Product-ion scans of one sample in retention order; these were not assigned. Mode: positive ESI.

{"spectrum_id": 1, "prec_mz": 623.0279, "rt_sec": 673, "msms": [[623.0302, 721], [620.7016, 651], [558.0298, 234], [540.0091, 999], [477.9864, 399], [457.9926, 163], [455.9786, 214], [415.9752, 138], [393.9578, 136], [331.9548, 163], [329.9540, 155], [300.3242, 172], [290.0072, 159], [282.3111, 196]]}

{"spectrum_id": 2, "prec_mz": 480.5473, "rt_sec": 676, "msms": [[480.5479, 999], [357.3836, 59], [356.3864, 411], [356.3436, 38], [339.3818, 21], [338.3784, 81], [300.3269, 22], [284.3393, 29], [282.3158, 31], [256.3064, 52], [250.0939, 22], [204.1086, 24], [160.1678, 21], [109.0612, 23]]}

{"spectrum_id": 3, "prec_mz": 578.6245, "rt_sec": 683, "msms": [[578.6228, 999], [576.6446, 62], [394.4320, 56], [366.2415, 55], [338.3772, 81], [326.3827, 90], [324.3697, 149], [300.3295, 511], [295.3068, 50], [284.3147, 71], [283.3167, 55], [282.3103, 146], [110.1145, 52], [95.0926, 79]]}

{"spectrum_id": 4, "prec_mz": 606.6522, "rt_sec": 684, "msms": [[606.6564, 999], [604.6300, 60], [457.3731, 37], [356.3901, 44], [354.3813, 36], [328.3583, 114], [327.3416, 36], [324.3300, 60], [323.3256, 49], [310.3167, 34], [299.2994, 37], [284.2969, 90], [282.3031, 59], [282.2822, 41]]}

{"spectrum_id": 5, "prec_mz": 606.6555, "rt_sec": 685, "msms": [[606.6508, 999], [604.6541, 71], [352.3881, 37], [352.3521, 72], [323.3357, 53], [310.3126, 108], [298.3141, 43], [296.2962, 38], [284.3327, 42], [284.2937, 58], [282.2708, 69], [267.2752, 123], [251.1722, 43], [109.1031, 54]]}

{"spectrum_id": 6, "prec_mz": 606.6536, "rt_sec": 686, "msms": [[606.6569, 999], [604.6327, 81], [590.6583, 41], [357.3813, 30], [352.3938, 62], [328.3506, 53], [323.3223, 72], [310.3178, 87], [309.3216, 34], [296.3309, 139], [284.3042, 30], [282.2772, 97], [267.2691, 47], [175.1453, 38]]}

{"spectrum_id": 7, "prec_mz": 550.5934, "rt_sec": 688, "msms": [[548.6154, 560], [548.2841, 187], [534.6096, 196], [464.5200, 232], [356.3910, 397], [340.3903, 334], [338.3891, 193], [300.3392, 247], [298.3489, 223], [296.3271, 819], [284.3280, 295], [282.3131, 337], [267.2689, 999], [121.0986, 202]]}

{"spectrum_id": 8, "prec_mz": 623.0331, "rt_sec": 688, "msms": [[623.0283, 748], [620.7029, 999], [558.0179, 633], [540.0061, 706], [477.9871, 265], [475.9905, 399], [455.9955, 221], [415.9667, 196], [414.9725, 197], [393.9657, 246], [351.9551, 253], [289.9379, 208], [282.3228, 234], [248.9814, 191]]}

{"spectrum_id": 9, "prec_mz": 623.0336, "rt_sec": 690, "msms": [[623.0308, 983], [620.7042, 935], [558.0191, 163], [541.0086, 189], [540.0060, 999], [477.9862, 194], [475.9953, 191], [455.9947, 302], [415.9773, 148], [413.9789, 146], [300.3319, 360], [282.3147, 195], [269.9396, 294], [223.0978, 149]]}

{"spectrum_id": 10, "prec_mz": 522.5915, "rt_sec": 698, "msms": [[522.5915, 999], [520.5793, 91], [338.3811, 109], [337.1786, 55], [328.3530, 118], [310.3408, 118], [300.3271, 103], [286.3177, 50], [284.3282, 99], [284.2921, 68], [282.3190, 72], [270.2759, 58], [268.3036, 113], [239.2350, 73]]}

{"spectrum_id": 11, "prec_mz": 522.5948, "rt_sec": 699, "msms": [[522.5947, 999], [520.5974, 62], [356.3979, 65], [328.3545, 65], [296.3360, 68], [284.3376, 89], [270.3158, 69], [269.2994, 60], [268.2983, 93], [256.2698, 66], [254.2793, 50], [239.2345, 74], [221.1137, 56], [202.2162, 55]]}

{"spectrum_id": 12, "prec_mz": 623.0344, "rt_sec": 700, "msms": [[623.0294, 848], [620.7018, 802], [559.0148, 234], [558.0219, 204], [540.9944, 146], [540.0071, 999], [477.9928, 266], [475.9971, 281], [456.9911, 148], [414.9640, 165], [340.3857, 165], [331.9547, 173], [300.3262, 359], [282.3117, 204]]}

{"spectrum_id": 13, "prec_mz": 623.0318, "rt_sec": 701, "msms": [[623.0364, 999], [620.7062, 796], [558.0162, 439], [540.0065, 740], [477.9912, 257], [476.0043, 225], [455.9847, 225], [415.9726, 282], [395.9635, 257], [393.9654, 141], [311.9492, 140], [291.9338, 192], [285.9474, 144], [97.1059, 128]]}

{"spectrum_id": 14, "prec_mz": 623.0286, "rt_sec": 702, "msms": [[623.0264, 999], [620.7083, 743], [541.0263, 201], [540.0084, 530], [477.9929, 173], [475.9965, 177], [455.9854, 156], [415.9704, 190], [393.9656, 168], [356.3840, 158], [331.9517, 155], [301.3233, 140], [284.3241, 150], [125.9924, 199]]}

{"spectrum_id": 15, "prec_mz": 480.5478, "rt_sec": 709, "msms": [[480.5477, 999], [478.5358, 37], [439.8441, 39], [358.3908, 37], [357.4203, 34], [356.3940, 191], [342.3683, 35], [338.3683, 38], [329.3609, 45], [328.3534, 226], [326.3322, 34], [312.3623, 43], [310.3498, 89], [226.2500, 32]]}

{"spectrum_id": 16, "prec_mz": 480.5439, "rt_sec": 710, "msms": [[480.5456, 999], [421.2672, 32], [357.3920, 36], [356.3840, 217], [352.4017, 33], [340.3973, 38], [338.3820, 53], [328.3562, 259], [310.3497, 64], [283.3113, 35], [270.3034, 32], [256.2974, 54], [228.2484, 32], [142.9785, 32]]}

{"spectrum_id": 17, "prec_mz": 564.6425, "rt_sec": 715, "msms": [[564.6413, 999], [562.6248, 20], [495.8343, 5], [352.3627, 7], [328.3550, 19], [312.3593, 14], [311.3029, 7], [310.3076, 20], [284.3561, 6], [284.3245, 17], [282.2862, 24], [281.2866, 6], [256.2978, 8]]}

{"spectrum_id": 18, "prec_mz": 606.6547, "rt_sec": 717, "msms": [[606.6571, 999], [604.6467, 72], [589.6654, 31], [460.1286, 30], [394.4409, 34], [354.3657, 44], [340.3933, 41], [338.3458, 25], [323.3256, 75], [323.1817, 26], [300.3369, 28], [267.2693, 44], [224.0918, 26], [207.2088, 34]]}

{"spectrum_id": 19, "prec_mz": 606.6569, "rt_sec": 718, "msms": [[606.6521, 999], [604.6454, 53], [603.4073, 39], [354.3680, 39], [340.3908, 58], [328.3607, 55], [323.3329, 60], [300.3203, 44], [296.3318, 39], [284.3308, 38], [284.3020, 34], [267.2702, 57], [219.2058, 31], [204.1886, 39]]}

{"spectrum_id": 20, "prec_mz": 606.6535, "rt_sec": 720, "msms": [[606.6552, 999], [604.6310, 74], [604.5405, 39], [356.3979, 33], [352.3809, 61], [340.3904, 47], [328.3620, 43], [323.3271, 89], [300.3238, 35], [298.3093, 52], [285.3301, 40], [284.3344, 44], [282.3217, 33], [263.2399, 40]]}

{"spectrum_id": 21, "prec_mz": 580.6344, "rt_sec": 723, "msms": [[580.6419, 748], [578.6425, 999], [577.6380, 117], [328.3625, 106], [324.3607, 152], [323.3351, 107], [301.3308, 317], [300.3233, 771], [284.3322, 149], [282.3197, 76], [272.3095, 75], [270.3071, 92], [239.2419, 187], [97.1075, 81]]}

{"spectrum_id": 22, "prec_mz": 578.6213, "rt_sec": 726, "msms": [[576.6440, 999], [575.3749, 181], [515.3018, 143], [327.3839, 281], [325.3302, 151], [324.3620, 196], [300.3298, 963], [296.3304, 260], [296.2981, 156], [295.2984, 471], [270.3229, 337], [267.2653, 258], [256.3163, 143], [239.2351, 283]]}

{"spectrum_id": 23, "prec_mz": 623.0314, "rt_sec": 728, "msms": [[623.0336, 975], [620.7044, 251], [558.0182, 285], [541.0060, 120], [540.0059, 999], [477.9875, 432], [475.9980, 169], [455.9818, 182], [415.9727, 114], [413.9695, 95], [393.9714, 303], [331.9491, 156], [329.9561, 82], [289.9378, 109]]}

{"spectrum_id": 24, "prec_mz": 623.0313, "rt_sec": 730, "msms": [[623.0321, 977], [620.7040, 130], [558.0158, 362], [541.0137, 112], [540.0057, 999], [478.9923, 102], [477.9891, 434], [475.9902, 186], [457.9836, 86], [455.9874, 198], [415.9748, 168], [413.9762, 184], [393.9724, 224], [331.9525, 134]]}

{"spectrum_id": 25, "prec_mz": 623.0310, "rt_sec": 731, "msms": [[623.0308, 881], [620.7055, 160], [558.0204, 314], [541.0119, 64], [540.0052, 999], [477.9866, 394], [475.9948, 213], [455.9862, 193], [415.9731, 117], [413.9755, 138], [393.9666, 200], [351.9586, 88], [331.9522, 101], [289.9431, 99]]}

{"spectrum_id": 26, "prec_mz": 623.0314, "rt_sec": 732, "msms": [[623.0314, 915], [558.0170, 337], [541.0051, 135], [540.0064, 999], [477.9892, 375], [475.9925, 236], [455.9886, 215], [415.9741, 127], [413.9754, 181], [393.9666, 263], [351.9581, 108], [331.9501, 127], [289.9422, 112], [226.9503, 142]]}

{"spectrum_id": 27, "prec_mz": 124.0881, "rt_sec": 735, "msms": [[124.0875, 999], [122.0997, 103], [109.0896, 55], [108.0809, 67], [107.0759, 87], [107.0602, 140]]}

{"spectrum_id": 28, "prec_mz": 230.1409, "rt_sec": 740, "msms": [[230.1388, 999], [213.1106, 37], [189.1138, 83], [189.0882, 38], [173.0826, 32], [172.0873, 64], [150.0871, 55], [149.0832, 198], [148.0872, 254], [140.0542, 41], [131.0650, 36], [124.0879, 379], [108.0650, 61], [107.0620, 224]]}

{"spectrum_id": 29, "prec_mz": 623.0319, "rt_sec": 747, "msms": [[623.0326, 848], [558.0159, 327], [541.0095, 130], [540.0062, 999], [477.9901, 373], [475.9940, 245], [457.9826, 60], [455.9871, 206], [415.9735, 135], [413.9785, 149], [393.9702, 226], [351.9600, 83], [331.9533, 99], [289.9429, 77]]}

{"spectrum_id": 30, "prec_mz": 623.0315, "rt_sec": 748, "msms": [[623.0325, 953], [558.0175, 308], [541.0100, 96], [540.0060, 999], [477.9897, 391], [475.9938, 222], [457.9852, 75], [455.9874, 177], [415.9720, 131], [413.9759, 123], [393.9703, 237], [351.9605, 64], [331.9560, 86], [289.9432, 68]]}

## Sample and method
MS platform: maXis
This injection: run type: blank; method: C18 reversed phase, ESI positive, maXis Q-TOF
Title: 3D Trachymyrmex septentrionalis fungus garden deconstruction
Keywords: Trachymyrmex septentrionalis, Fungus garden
